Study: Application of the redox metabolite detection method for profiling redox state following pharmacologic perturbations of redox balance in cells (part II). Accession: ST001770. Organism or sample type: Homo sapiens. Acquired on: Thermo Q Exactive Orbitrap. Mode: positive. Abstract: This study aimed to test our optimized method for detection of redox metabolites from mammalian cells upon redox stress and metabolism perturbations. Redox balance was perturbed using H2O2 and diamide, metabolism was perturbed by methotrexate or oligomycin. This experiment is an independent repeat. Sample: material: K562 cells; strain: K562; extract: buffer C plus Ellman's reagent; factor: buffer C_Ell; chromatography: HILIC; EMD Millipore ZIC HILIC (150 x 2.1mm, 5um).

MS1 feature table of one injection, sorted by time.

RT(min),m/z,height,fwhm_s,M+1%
8.47,230.095,6.7e5,15,-
8.47,563.110,6.5e5,15,27
8.47,238.091,6.4e5,13,-
8.47,337.160,6.2e5,11,-
8.47,192.065,5.2e5,9,-
8.47,351.157,4.2e5,13,-
8.47,200.113,4.0e5,9,-
8.47,230.113,3.9e5,15,-
8.47,210.097,3.7e5,13,-
8.47,159.051,3.5e5,9,-
8.47,346.124,3.0e5,17,-
8.47,111.044,3.0e5,11,-
8.47,286.149,2.8e5,11,-
8.47,202.034,2.8e5,9,-
8.47,181.033,2.2e5,9,-
8.47,330.058,2.2e5,9,-
8.47,129.018,2.2e5,9,-
8.47,626.239,2.2e5,45,-
8.47,157.013,1.9e5,9,-
8.47,313.175,1.7e5,24,-
8.47,397.978,1.6e5,19,-
8.47,160.042,1.4e5,19,-
8.47,382.121,1.4e5,9,-
8.47,212.081,1.2e5,9,-
8.47,368.105,1.2e5,13,-
8.51,156.029,9.9e5,11,-
8.51,209.076,9.5e5,13,-
8.51,327.007,9.5e5,421,-
8.51,257.066,7.9e5,13,-
8.51,513.125,6.6e5,13,-
8.51,148.060,5.3e5,15,-
8.51,178.071,5.1e5,13,-
8.51,299.134,5.0e5,11,-
8.51,111.008,4.6e5,11,-
8.51,223.081,4.0e5,11,-
8.51,167.034,3.8e5,11,-
8.51,233.026,3.8e5,9,-
8.51,302.070,3.1e5,9,-
8.51,191.066,2.5e5,13,-
8.51,203.065,2.4e5,11,-
8.51,289.040,2.4e5,9,-
8.51,181.037,2.3e5,11,-
8.51,213.094,2.0e5,15,-
8.51,126.055,1.9e5,11,-
8.51,173.055,1.9e5,13,-
8.51,433.330,1.8e5,84,-
8.51,81.033,1.8e5,9,-
8.51,244.117,1.7e5,13,-
8.51,353.054,1.3e5,11,-
8.51,378.942,1.1e5,26,-
8.51,150.058,1.1e5,52,-
8.51,120.080,9.9e4,11,-
8.51,325.143,9.2e4,9,-
8.54,444.056,1.1e6,11,-
8.54,144.065,1.1e6,11,-
8.54,285.046,1.1e6,11,-
8.54,202.068,1.0e6,11,-
8.54,292.102,9.3e5,11,-
8.54,499.056,9.1e5,13,-
8.54,448.050,9.0e5,11,-
8.54,177.043,9.0e5,11,-
8.54,179.040,8.5e5,11,-
8.54,342.043,7.8e5,11,-
8.54,219.026,7.8e5,9,-
8.54,287.043,7.7e5,11,-
8.54,497.059,6.8e5,13,-
8.54,231.097,6.7e5,17,-
8.54,109.028,6.6e5,6,-
8.54,501.053,6.5e5,11,-
8.54,144.029,6.5e5,11,-
8.54,719.056,6.4e5,11,-
8.54,283.049,6.2e5,11,-
8.54,393.049,5.7e5,11,-
8.54,391.052,5.3e5,11,-
8.54,707.074,4.6e5,11,-
8.54,264.053,4.6e5,11,-
8.54,360.139,4.5e5,9,-
8.54,442.059,4.4e5,11,-
8.54,503.050,4.3e5,9,-
8.54,625.737,3.7e5,34,43
8.54,240.142,3.1e5,13,-
8.54,450.047,3.0e5,11,-
8.54,395.046,3.0e5,9,-
8.54,275.134,2.7e5,15,-
8.54,215.016,2.5e5,11,-
8.54,495.062,2.4e5,9,-
8.54,344.041,2.4e5,9,-
8.54,315.087,1.7e5,9,-
8.54,761.586,1.7e5,26,-
8.54,554.054,1.7e5,9,-
8.54,307.025,1.4e5,9,-
8.58,391.101,1.1e6,9,-
8.58,332.094,1.1e6,11,-
8.58,142.047,7.6e5,9,-
8.58,230.026,7.2e5,54,-
8.58,84.044,6.6e5,13,-
8.58,332.146,3.8e5,9,-
8.58,317.181,3.5e5,13,-
8.58,430.229,2.8e5,17,-
8.58,193.094,2.4e5,11,-
